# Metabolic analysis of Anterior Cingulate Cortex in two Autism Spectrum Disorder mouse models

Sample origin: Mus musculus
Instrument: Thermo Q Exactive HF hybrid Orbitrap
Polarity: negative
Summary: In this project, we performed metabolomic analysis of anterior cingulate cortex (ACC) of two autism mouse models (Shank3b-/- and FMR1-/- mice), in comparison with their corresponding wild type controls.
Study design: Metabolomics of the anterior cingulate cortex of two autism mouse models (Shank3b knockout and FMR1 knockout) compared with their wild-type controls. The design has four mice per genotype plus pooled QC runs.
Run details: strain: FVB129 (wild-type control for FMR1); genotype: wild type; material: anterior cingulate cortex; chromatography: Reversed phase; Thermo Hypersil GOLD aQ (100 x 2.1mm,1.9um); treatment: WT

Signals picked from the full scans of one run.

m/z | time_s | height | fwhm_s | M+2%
276.234 | 806 | 6.9e4 | 11 | -
445.261 | 807 | 8.2e4 | 4 | -
335.191 | 808 | 7.5e4 | 5 | -
343.229 | 808 | 2.4e5 | 7 | -
372.149 | 808 | 8.7e4 | 8 | -
255.197 | 809 | 4.6e5 | 4 | -
220.036 | 809 | 7.1e4 | 30 | -
196.026 | 809 | 2.5e5 | 121 | -
116.952 | 809 | 1.5e5 | 10 | -
230.156 | 809 | 1.2e5 | 4 | -
413.246 | 809 | 1.0e5 | 3 | -
160.973 | 809 | 9.2e4 | 11 | -
116.931 | 810 | 1.5e5 | 12 | -
457.320 | 810 | 1.4e5 | 5 | -
393.179 | 810 | 8.7e4 | 4 | -
644.961 | 810 | 8.0e4 | 3 | -
116.933 | 810 | 7.5e4 | 11 | -
384.940 | 810 | 7.5e4 | 15 | -
116.906 | 810 | 1.5e5 | 25 | -
391.287 | 810 | 1.1e5 | 4 | -
419.245 | 810 | 8.4e4 | 10 | -
375.186 | 810 | 7.3e4 | 5 | -
353.201 | 810 | 7.0e4 | 3 | -
305.180 | 811 | 8.4e4 | 3 | -
439.237 | 811 | 6.8e4 | 5 | -
293.180 | 812 | 2.4e5 | 4 | -
240.034 | 812 | 6.9e4 | 78 | -
325.149 | 812 | 2.6e5 | 4 | -
333.208 | 812 | 9.1e4 | 4 | -
357.276 | 813 | 2.1e5 | 3 | -
116.934 | 813 | 8.2e4 | 9 | -
398.234 | 813 | 7.9e4 | 4 | -
291.164 | 813 | 6.1e5 | 4 | -
304.053 | 813 | 5.5e5 | 119 | -
367.163 | 813 | 3.0e5 | 9 | -
115.944 | 813 | 2.7e5 | 11 | -
391.090 | 813 | 1.1e5 | 2 | -
381.352 | 814 | 2.4e5 | 10 | -
115.925 | 814 | 1.5e5 | 58 | -
471.299 | 814 | 9.1e4 | 6 | -
429.277 | 814 | 3.6e5 | 4 | -
348.276 | 814 | 1.6e5 | 6 | -
279.197 | 814 | 7.6e4 | 4 | -
361.206 | 815 | 1.7e5 | 7 | -
396.186 | 815 | 1.4e5 | 5 | -
363.186 | 815 | 1.4e5 | 4 | -
164.040 | 815 | 9.5e4 | 86 | -
151.041 | 815 | 7.0e4 | 34 | -
257.213 | 816 | 4.1e5 | 4 | -
496.112 | 816 | 1.6e5 | 7 | -
223.207 | 816 | 1.4e5 | 3 | -
229.181 | 816 | 1.1e5 | 10 | -
440.193 | 816 | 9.0e4 | 5 | -
296.260 | 816 | 6.1e5 | 7 | -
309.175 | 816 | 2.5e5 | 3 | -
223.171 | 816 | 1.8e5 | 5 | -
116.953 | 816 | 1.3e5 | 6 | -
160.974 | 816 | 7.1e4 | 4 | -
174.934 | 816 | 6.9e4 | 5 | -
357.285 | 817 | 4.7e5 | 8 | -
335.190 | 817 | 8.1e4 | 5 | -
413.246 | 817 | 7.4e4 | 2 | -
524.218 | 817 | 7.4e4 | 12 | -
267.110 | 817 | 7.2e4 | 2 | -
323.154 | 817 | 6.9e4 | 2 | -
118.927 | 817 | 2.6e5 | 97 | -
315.197 | 817 | 2.1e5 | 4 | -
365.234 | 817 | 1.7e5 | 4 | -
310.240 | 818 | 3.2e5 | 22 | -
115.899 | 818 | 2.7e5 | 17 | -
221.155 | 818 | 2.1e5 | 5 | -
115.916 | 818 | 1.3e5 | 20 | -
160.900 | 818 | 9.4e4 | 43 | -
317.213 | 818 | 1.4e5 | 6 | -
331.192 | 819 | 9.7e4 | 5 | -
277.182 | 819 | 7.5e4 | 4 | -
471.335 | 820 | 3.0e5 | 7 | -
381.079 | 820 | 2.8e5 | 8 | -
369.138 | 820 | 9.2e4 | 2 | -
591.413 | 820 | 7.3e4 | 2 | -
445.175 | 820 | 1.0e5 | 4 | -
395.154 | 820 | 9.2e4 | 3 | -
287.224 | 821 | 2.9e5 | 5 | -
312.255 | 821 | 1.6e5 | 6 | -
375.237 | 821 | 7.4e4 | 4 | -
143.037 | 821 | 6.9e4 | 4 | -
281.174 | 822 | 4.3e5 | 4 | -
299.223 | 822 | 3.2e5 | 8 | -
350.053 | 822 | 2.0e5 | 111 | -
235.171 | 822 | 1.7e5 | 4 | -
261.188 | 822 | 1.6e5 | 6 | -
299.096 | 822 | 1.5e5 | 3 | -
264.198 | 822 | 1.1e5 | 22 | -
431.244 | 822 | 8.8e4 | 3 | -
553.286 | 822 | 4.5e5 | 3 | -
746.515 | 822 | 3.7e5 | 39 | -
347.152 | 822 | 3.5e5 | 4 | -
394.019 | 822 | 2.7e5 | 4 | -
376.131 | 822 | 2.4e5 | 4 | -
375.133 | 822 | 2.2e5 | 4 | -
